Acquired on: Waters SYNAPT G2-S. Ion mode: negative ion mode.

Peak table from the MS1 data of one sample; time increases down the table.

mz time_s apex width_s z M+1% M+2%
164.926 34 9.1e2 16 - - -
145.061 42 1.3e3 32 - - -
119.035 46 1.8e3 17 - - -
146.045 46 1.1e3 12 - - -
189.003 46 4.2e2 29 - - -
124.007 51 1.5e3 29 - - -
216.032 51 9.7e2 17 - - -
115.003 54 1.2e3 20 - - -
187.024 54 1.2e3 28 - - -
363.015 54 6.6e2 20 - - -
468.866 59 1.6e3 17 - - -
253.917 59 1.1e3 17 - - -
151.887 59 9.0e2 17 - - -
152.894 59 6.1e2 17 - - -
151.026 63 1.6e3 17 - - -
228.938 63 9.1e2 17 - - -
375.047 63 7.8e2 23 - - -
492.952 63 4.6e2 15 - - -
292.955 66 1.7e3 25 - - -
213.000 66 1.5e3 15 - - -
365.004 66 1.3e3 17 - - -
199.940 66 1.0e3 20 - - -
354.929 66 1.0e3 20 - - -
270.957 66 5.8e2 32 - - -
206.958 66 5.2e2 33 - - -
188.056 71 1.7e3 32 - - -
196.060 71 5.8e2 33 - - -
357.039 71 5.2e2 36 - - -
270.949 71 4.1e2 20 - - -
157.014 74 1.1e3 12 - - -
317.047 74 9.5e2 25 - - -
231.097 74 6.5e2 41 - - -
353.005 74 3.8e2 23 - - -
160.061 79 1.6e3 40 - - -
287.038 79 1.4e3 25 - - -
173.045 79 9.4e2 13 - - -
252.946 79 5.9e2 21 - - -
172.061 79 4.9e2 45 - - -
267.071 83 1.9e3 12 - - -
329.046 83 1.6e3 23 - - -
323.034 83 1.2e3 20 - - -
152.072 83 8.8e2 20 - - -
259.079 83 8.4e2 20 - - -
351.030 83 8.3e2 32 - - -
280.990 83 6.9e2 20 - - -
116.929 83 5.7e2 57 - - -
354.078 83 5.0e2 16 - - -
186.929 83 4.4e2 28 - - -
332.958 83 4.2e2 20 - - -
281.087 83 3.8e2 20 - - -
392.055 87 1.4e3 12 - - -
339.030 87 1.0e3 16 - - -
166.013 87 9.0e2 12 - - -
171.027 87 6.7e2 20 - - -
130.087 87 5.4e2 15 - - -
230.066 87 5.3e2 23 - - -
244.969 87 4.3e2 15 - - -
285.051 91 1.2e3 25 - - -
212.053 91 1.2e3 12 - - -
250.038 91 1.0e3 15 - - -
200.055 91 9.8e2 23 - - -
439.012 94 1.4e3 15 - - -
377.023 94 1.1e3 20 - - -
335.050 94 1.1e3 28 - - -
156.066 94 4.5e2 33 - - -
271.091 99 1.6e3 33 - - -
287.063 99 1.4e3 20 - - -
269.076 99 1.4e3 20 - - -
213.087 99 1.1e3 28 - - -
273.059 99 1.1e3 17 - - -
300.983 99 6.2e2 20 - - -
186.077 99 5.7e2 25 - - -
174.955 103 8.2e2 37 - - -
300.116 103 6.2e2 17 - - -
281.058 108 1.8e3 12 - - -
164.035 108 1.8e3 24 - - -
188.092 108 1.5e3 20 - - -
216.087 108 1.2e3 29 - - -
202.071 108 9.8e2 12 - - -
277.054 108 8.0e2 21 - - -
443.075 111 1.1e3 25 - - -
169.012 116 1.3e3 25 - - -
101.024 116 1.1e3 20 - - -
276.087 116 6.2e2 29 - - -
272.020 120 1.7e3 16 - - -
363.123 120 9.5e2 21 - - -
385.071 123 1.5e3 29 - - -
348.144 123 1.4e3 21 - - -
114.027 123 1.2e3 37 - - -
614.134 123 1.2e3 41 - - -
143.070 123 1.1e3 25 - - -
313.052 123 1.0e3 34 - - -
234.972 123 7.9e2 29 - - -
349.128 132 1.1e3 29 - - -
391.154 136 1.7e3 49 - - -
103.004 136 1.6e3 66 - - -
351.142 136 1.3e3 37 - - -
228.086 136 8.6e2 42 - - -
332.113 140 1.6e3 46 - - -
329.156 145 9.5e2 24 - - -
